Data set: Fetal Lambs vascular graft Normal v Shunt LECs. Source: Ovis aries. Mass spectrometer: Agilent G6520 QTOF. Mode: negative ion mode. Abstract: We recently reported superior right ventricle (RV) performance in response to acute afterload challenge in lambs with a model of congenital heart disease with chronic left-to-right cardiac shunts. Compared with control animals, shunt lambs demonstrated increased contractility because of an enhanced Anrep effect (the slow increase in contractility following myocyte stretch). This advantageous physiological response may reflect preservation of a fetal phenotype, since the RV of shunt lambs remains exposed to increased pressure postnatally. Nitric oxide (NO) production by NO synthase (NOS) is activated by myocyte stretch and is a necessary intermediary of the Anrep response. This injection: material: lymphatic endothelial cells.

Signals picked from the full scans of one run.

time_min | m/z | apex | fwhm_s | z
2.65 | 1015.984 | 1.2e4 | 23 | 1
2.65 | 305.217 | 6.1e3 | 24 | 1
2.65 | 291.199 | 5.1e3 | 22 | 1
2.65 | 201.112 | 4.8e3 | 25 | -
2.65 | 997.014 | 4.7e3 | 41 | 1
2.65 | 1031.978 | 4.6e3 | 34 | 1
2.65 | 218.924 | 3.6e3 | 28 | -
2.65 | 280.236 | 3.3e3 | 28 | -
2.65 | 882.997 | 3.1e3 | 29 | -
2.65 | 227.950 | 2.9e3 | 22 | 1
2.65 | 227.201 | 2.4e3 | 128 | -
2.65 | 295.228 | 2.4e3 | 28 | -
2.65 | 727.993 | 2.2e3 | 42 | -
2.65 | 192.882 | 2.1e3 | 32 | -
2.65 | 1008.027 | 2.1e3 | 30 | 1
2.65 | 994.031 | 2.1e3 | 29 | -
2.65 | 297.154 | 2.0e3 | 21 | -
2.66 | 276.948 | 4.1e3 | 30 | -
2.66 | 220.921 | 2.7e3 | 28 | -
2.66 | 168.966 | 2.0e3 | 7 | -
2.66 | 129.091 | 1.9e3 | 37 | -
2.68 | 116.929 | 5.4e3 | 12 | -
2.70 | 151.056 | 3.0e5 | 12 | 1
2.70 | 121.044 | 3.6e4 | 12 | -
2.70 | 957.970 | 2.5e4 | 25 | 1
2.70 | 137.039 | 1.6e4 | 14 | -
2.70 | 279.233 | 1.6e4 | 26 | -
2.70 | 1072.058 | 1.1e4 | 10 | 1
2.70 | 311.169 | 5.9e3 | 21 | 1
2.70 | 293.067 | 4.8e3 | 13 | -
2.70 | 319.231 | 4.2e3 | 24 | -
2.70 | 855.978 | 3.1e3 | 24 | 1
2.70 | 385.108 | 3.0e3 | 6 | -
2.70 | 279.050 | 3.0e3 | 11 | -
2.70 | 293.187 | 2.6e3 | 14 | -
2.71 | 325.185 | 5.7e3 | 26 | 1
2.71 | 247.041 | 2.4e3 | 6 | -
2.73 | 233.155 | 8.6e4 | 3 | 1
2.73 | 235.181 | 8.7e3 | 4 | -
2.75 | 194.881 | 1.9e3 | 12 | -
2.75 | 794.948 | 1.8e3 | 5 | -
2.88 | 311.167 | 1.8e3 | 9 | -
2.90 | 263.036 | 3.3e3 | 79 | -
2.90 | 375.132 | 2.9e3 | 31 | -
3.01 | 194.881 | 2.0e3 | 10 | -
3.05 | 179.014 | 3.8e3 | 191 | -
3.06 | 193.031 | 2.0e3 | 10 | -
3.11 | 304.988 | 2.1e3 | 62 | -
3.25 | 235.010 | 4.8e3 | 31 | -
3.26 | 193.030 | 2.3e3 | 33 | -
3.26 | 313.040 | 1.9e3 | 29 | -
3.36 | 421.226 | 1.8e4 | 11 | 1
3.46 | 187.008 | 1.9e3 | 37 | -
3.53 | 293.180 | 4.2e3 | 13 | -
3.56 | 410.856 | 2.1e3 | 87 | -
3.58 | 247.043 | 3.9e3 | 62 | -
3.60 | 250.145 | 5.8e3 | 11 | 1
3.63 | 265.148 | 5.3e3 | 18 | 1
3.65 | 339.199 | 2.2e3 | 16 | -
3.66 | 253.082 | 8.4e3 | 10 | 1
3.68 | 427.126 | 4.7e3 | 65 | -
3.70 | 245.042 | 9.9e3 | 93 | 1
3.73 | 325.184 | 6.2e3 | 18 | 1
3.76 | 248.974 | 2.5e4 | 81 | -
3.76 | 209.067 | 2.7e3 | 99 | -
3.81 | 311.169 | 5.0e3 | 18 | -
3.81 | 134.047 | 2.0e3 | 35 | -
3.83 | 235.010 | 5.2e3 | 43 | -
3.85 | 339.326 | 2.8e3 | 18 | 1
3.91 | 297.154 | 1.9e3 | 16 | 1
3.96 | 171.135 | 2.8e3 | 16 | -
4.00 | 311.295 | 8.8e3 | 21 | 1
4.05 | 297.275 | 2.4e3 | 17 | 1
4.08 | 247.042 | 3.5e3 | 7 | -
4.15 | 247.045 | 3.1e3 | 31 | -
4.16 | 284.268 | 8.2e4 | 23 | -
4.18 | 241.072 | 2.4e4 | 26 | 1
4.21 | 283.265 | 4.3e5 | 23 | -
4.21 | 285.270 | 1.0e4 | 23 | 1
4.21 | 379.251 | 5.1e3 | 23 | -
4.23 | 193.029 | 2.4e3 | 23 | -
4.25 | 241.215 | 2.2e3 | 18 | -
4.28 | 171.102 | 3.2e3 | 33 | -
4.31 | 227.204 | 2.4e3 | 6 | -
4.33 | 251.096 | 7.6e3 | 19 | 1
4.33 | 121.032 | 1.8e3 | 132 | -
4.35 | 263.038 | 3.3e3 | 25 | -
4.38 | 269.248 | 1.1e4 | 26 | 1
4.40 | 249.017 | 6.9e3 | 14 | -
4.40 | 187.097 | 2.3e3 | 26 | -
4.41 | 217.002 | 5.5e3 | 357 | -
4.45 | 255.233 | 2.8e5 | 26 | 1
4.48 | 187.008 | 2.0e3 | 133 | -
4.55 | 351.223 | 3.9e3 | 26 | 1
4.56 | 249.016 | 6.8e3 | 12 | -
4.58 | 302.988 | 2.8e3 | 259 | -
4.58 | 193.032 | 2.3e3 | 19 | -
4.63 | 241.217 | 7.6e3 | 30 | 1
4.75 | 297.243 | 2.5e3 | 37 | -
4.80 | 193.034 | 2.2e3 | 9 | -
4.81 | 227.202 | 2.3e4 | 30 | 1
4.81 | 235.008 | 5.3e3 | 24 | -
4.93 | 313.217 | 2.5e4 | 26 | 1
5.00 | 235.009 | 5.6e3 | 10 | -
5.00 | 213.185 | 2.5e3 | 35 | -
5.03 | 303.232 | 1.5e4 | 27 | -
5.08 | 304.235 | 3.8e3 | 26 | -
5.08 | 192.994 | 3.5e3 | 156 | -
5.11 | 301.217 | 1.0e4 | 54 | 1
5.13 | 311.187 | 1.9e3 | 5 | -
5.16 | 202.987 | 2.0e3 | 43 | -
5.20 | 299.202 | 3.2e4 | 28 | 1
5.21 | 193.029 | 2.3e3 | 11 | -
5.25 | 199.170 | 6.3e3 | 38 | -
5.30 | 248.974 | 2.7e4 | 95 | -
5.30 | 1030.012 | 2.2e3 | 76 | 1
5.45 | 233.045 | 1.9e3 | 131 | -
5.50 | 285.185 | 2.1e3 | 32 | -
5.55 | 193.031 | 2.2e3 | 13 | -
5.63 | 135.971 | 2.4e3 | 92 | -
5.91 | 192.993 | 3.8e3 | 44 | -
6.00 | 313.184 | 1.8e3 | 17 | -
6.08 | 193.029 | 2.3e3 | 14 | -
6.11 | 235.007 | 6.6e3 | 115 | -
6.13 | 232.924 | 1.9e3 | 141 | -
6.28 | 304.986 | 1.9e3 | 32 | -
6.35 | 248.973 | 2.2e4 | 341 | -
6.40 | 182.964 | 1.9e3 | 77 | -
6.60 | 256.236 | 2.5e3 | 147 | -
6.63 | 171.138 | 3.9e3 | 164 | -
6.65 | 249.016 | 8.6e3 | 32 | -
6.75 | 305.217 | 1.8e3 | 35 | -
6.81 | 235.009 | 4.9e3 | 13 | -
6.83 | 304.988 | 2.0e3 | 45 | -
6.88 | 157.123 | 8.4e3 | 58 | 1
6.98 | 194.937 | 1.8e3 | 14 | -
7.03 | 207.068 | 9.7e3 | 384 | -
7.06 | 997.013 | 1.9e3 | 201 | -
7.10 | 325.185 | 2.1e3 | 208 | -
7.11 | 291.201 | 1.9e3 | 12 | -
7.13 | 305.217 | 2.0e3 | 51 | -
7.15 | 207.009 | 9.5e3 | 402 | 1
7.18 | 143.107 | 7.2e3 | 23 | 1
7.18 | 1031.978 | 2.8e3 | 312 | -
7.20 | 311.169 | 2.6e3 | 159 | -
7.31 | 110.976 | 2.0e3 | 12 | -
7.31 | 201.112 | 2.0e3 | 78 | -
7.35 | 235.009 | 5.2e3 | 28 | -
7.36 | 221.023 | 1.0e4 | 402 | -
7.40 | 187.008 | 2.1e3 | 138 | -
7.50 | 291.199 | 1.9e3 | 51 | -
7.51 | 248.972 | 2.0e4 | 9 | -
7.51 | 129.092 | 3.5e3 | 15 | -
7.53 | 176.045 | 2.6e3 | 348 | -
7.55 | 304.987 | 1.8e3 | 25 | -
7.63 | 193.034 | 2.4e3 | 24 | -
7.68 | 179.013 | 3.7e3 | 237 | -
7.71 | 175.043 | 1.7e4 | 373 | -
7.71 | 115.076 | 5.4e3 | 12 | 1
7.71 | 201.116 | 1.8e3 | 11 | -
7.76 | 244.966 | 4.0e3 | 241 | -
7.80 | 242.176 | 2.3e4 | 11 | -
7.85 | 256.236 | 2.2e3 | 30 | -
7.86 | 235.010 | 5.1e3 | 23 | -
7.91 | 233.045 | 2.2e3 | 167 | 1
7.96 | 249.011 | 8.6e3 | 10 | -
8.05 | 228.161 | 2.7e3 | 14 | -
8.10 | 192.993 | 3.8e3 | 124 | -
8.25 | 121.030 | 6.3e3 | 15 | 1
8.33 | 244.967 | 3.2e3 | 15 | -
8.50 | 192.993 | 4.2e3 | 26 | -
8.65 | 256.236 | 2.2e3 | 61 | -
8.78 | 217.003 | 4.2e3 | 136 | -
8.96 | 171.138 | 2.5e3 | 140 | 1
8.98 | 122.968 | 2.1e3 | 97 | -
9.03 | 182.963 | 1.9e3 | 36 | -
9.11 | 192.996 | 4.8e3 | 17 | -
9.11 | 605.997 | 1.9e3 | 401 | -
9.26 | 232.925 | 2.1e3 | 23 | -
9.38 | 235.006 | 7.1e3 | 177 | -
9.48 | 192.997 | 5.1e3 | 61 | -
9.58 | 221.010 | 7.5e3 | 16 | -
9.61 | 256.236 | 2.0e3 | 54 | -
9.71 | 705.991 | 8.6e3 | 685 | -
9.86 | 136.872 | 1.8e3 | 334 | -
9.91 | 221.002 | 7.3e3 | 9 | -
10.23 | 437.086 | 5.8e3 | 14 | 1
10.23 | 192.997 | 4.6e3 | 9 | -
10.28 | 244.966 | 2.4e3 | 45 | -
10.35 | 221.005 | 7.3e3 | 29 | -
10.36 | 207.002 | 5.2e3 | 32 | -
10.55 | 263.034 | 2.0e3 | 44 | -
10.73 | 221.001 | 7.7e3 | 20 | -
10.86 | 163.023 | 1.9e3 | 27 | -
10.96 | 207.004 | 4.6e3 | 18 | -
10.98 | 206.972 | 4.4e3 | 18 | -
11.03 | 171.136 | 1.8e3 | 21 | -
11.08 | 221.019 | 5.9e3 | 74 | -
11.15 | 178.977 | 2.9e3 | 160 | -
11.18 | 192.996 | 4.0e3 | 27 | -
